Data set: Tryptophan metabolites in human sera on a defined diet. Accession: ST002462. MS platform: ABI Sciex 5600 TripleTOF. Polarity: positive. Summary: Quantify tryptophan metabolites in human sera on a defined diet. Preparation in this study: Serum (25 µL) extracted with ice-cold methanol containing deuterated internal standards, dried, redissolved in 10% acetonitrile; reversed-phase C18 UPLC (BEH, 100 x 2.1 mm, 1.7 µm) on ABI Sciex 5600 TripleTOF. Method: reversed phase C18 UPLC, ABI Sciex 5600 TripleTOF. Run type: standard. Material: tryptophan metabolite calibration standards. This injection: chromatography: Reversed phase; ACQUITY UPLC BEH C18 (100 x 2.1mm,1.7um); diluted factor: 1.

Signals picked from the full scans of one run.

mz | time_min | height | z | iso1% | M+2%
143.973 | 2.15 | 1.4e3 | - | - | -
97.975 | 2.15 | 1.3e3 | - | - | -
353.360 | 2.15 | 1.3e3 | 1 | 30 | -
186.079 | 2.15 | 1.2e3 | - | - | -
195.934 | 2.15 | 1.2e3 | - | - | -
371.148 | 2.15 | 9.4e2 | - | - | -
114.981 | 2.15 | 8.0e2 | - | - | -
225.284 | 2.15 | 8.0e2 | - | - | -
129.082 | 2.15 | 7.9e2 | 1 | 14 | -
465.504 | 2.15 | 7.7e2 | 1 | 25 | -
136.075 | 2.15 | 6.8e2 | - | - | -
161.029 | 2.15 | 5.4e2 | - | - | -
351.349 | 2.15 | 5.2e2 | - | - | -
391.334 | 2.15 | 5.1e2 | - | - | -
313.183 | 2.15 | 4.8e2 | - | - | -
241.281 | 2.15 | 4.5e2 | - | - | -
275.921 | 2.15 | 3.9e2 | - | - | -
139.052 | 2.15 | 3.9e2 | - | - | -
355.116 | 2.15 | 3.7e2 | - | - | -
234.010 | 2.15 | 3.6e2 | - | - | -
185.005 | 2.15 | 3.5e2 | - | - | -
172.008 | 2.15 | 3.4e2 | - | - | -
392.340 | 2.15 | 3.3e2 | - | - | -
118.949 | 2.15 | 3.1e2 | - | - | -
187.080 | 2.15 | 3.0e2 | - | - | -
147.128 | 2.15 | 3.0e2 | - | - | -
111.972 | 2.15 | 3.0e2 | - | - | -
195.970 | 2.15 | 2.8e2 | - | - | -
172.997 | 2.15 | 2.8e2 | - | - | -
279.192 | 2.15 | 2.8e2 | - | - | -
239.118 | 2.15 | 2.7e2 | - | - | -
341.134 | 2.15 | 2.7e2 | - | - | -
87.951 | 2.15 | 2.6e2 | - | - | -
445.178 | 2.15 | 2.5e2 | - | - | -
185.113 | 2.15 | 2.5e2 | - | - | -
226.286 | 2.15 | 2.5e2 | - | - | -
218.891 | 2.15 | 2.4e2 | - | - | -
163.957 | 2.15 | 2.4e2 | - | - | -
135.008 | 2.15 | 2.4e2 | - | - | -
144.116 | 2.15 | 2.3e2 | - | - | -
59.053 | 2.19 | 3.8e2 | - | - | -
258.918 | 2.23 | 4.1e2 | - | - | -
245.883 | 2.23 | 2.8e2 | - | - | -
464.499 | 2.23 | 2.4e2 | - | - | -
270.311 | 2.30 | 2.5e2 | - | - | -
171.166 | 2.46 | 2.9e2 | - | - | -
177.002 | 2.46 | 2.3e2 | - | - | -
358.248 | 2.61 | 2.4e2 | - | - | -
353.362 | 2.92 | 6.1e2 | - | - | -
173.098 | 2.92 | 3.3e2 | - | - | -
371.366 | 2.92 | 2.9e2 | - | - | -
235.197 | 2.92 | 2.9e2 | - | - | -
271.296 | 2.92 | 2.8e2 | - | - | -
172.011 | 2.92 | 2.7e2 | - | - | -
132.977 | 2.92 | 2.5e2 | - | - | -
253.985 | 2.92 | 2.5e2 | - | - | -
279.193 | 2.92 | 2.5e2 | - | - | -
358.247 | 2.92 | 2.3e2 | - | - | -
203.076 | 2.99 | 2.9e2 | - | - | -
279.129 | 2.99 | 2.3e2 | - | - | -
221.180 | 2.99 | 2.3e2 | - | - | -
55.012 | 3.03 | 2.8e2 | - | - | -
371.149 | 3.15 | 6.5e2 | - | - | -
217.131 | 3.15 | 4.9e2 | - | - | -
107.960 | 3.15 | 4.0e2 | - | - | -
246.890 | 3.15 | 3.7e2 | - | - | -
372.151 | 3.15 | 3.3e2 | - | - | -
187.080 | 3.15 | 3.1e2 | - | - | -
260.919 | 3.15 | 2.9e2 | - | - | -
129.984 | 3.15 | 2.4e2 | - | - | -
206.047 | 3.15 | 2.4e2 | - | - | -
464.496 | 3.15 | 2.3e2 | - | - | -
69.999 | 3.26 | 2.9e2 | - | - | -
236.967 | 3.30 | 4.5e2 | - | - | -
185.005 | 3.30 | 2.6e2 | - | - | -
218.953 | 3.30 | 2.5e2 | - | - | -
69.999 | 3.57 | 3.3e2 | - | - | -
261.162 | 3.61 | 2.6e2 | - | - | -
239.177 | 3.61 | 2.3e2 | - | - | -
73.950 | 3.64 | 3.7e2 | - | - | -
84.003 | 3.64 | 2.3e2 | - | - | -
145.945 | 3.68 | 2.0e3 | - | - | -
113.974 | 3.68 | 1.0e3 | - | - | -
236.966 | 3.68 | 7.0e2 | - | - | -
159.980 | 3.68 | 6.9e2 | - | - | -
171.016 | 3.68 | 4.4e2 | - | - | -
275.924 | 3.68 | 4.4e2 | - | - | -
195.970 | 3.68 | 4.0e2 | - | - | -
207.969 | 3.68 | 3.7e2 | - | - | -
196.909 | 3.68 | 3.6e2 | - | - | -
239.116 | 3.68 | 3.1e2 | - | - | -
200.093 | 3.68 | 3.0e2 | - | - | -
132.079 | 3.68 | 2.9e2 | - | - | -
131.999 | 3.68 | 2.9e2 | - | - | -
151.093 | 3.68 | 2.8e2 | - | - | -
138.001 | 3.68 | 2.6e2 | - | - | -
115.952 | 3.68 | 2.5e2 | - | - | -
246.891 | 3.68 | 2.5e2 | - | - | -
116.980 | 3.68 | 2.5e2 | - | - | -
171.100 | 3.68 | 2.4e2 | - | - | -
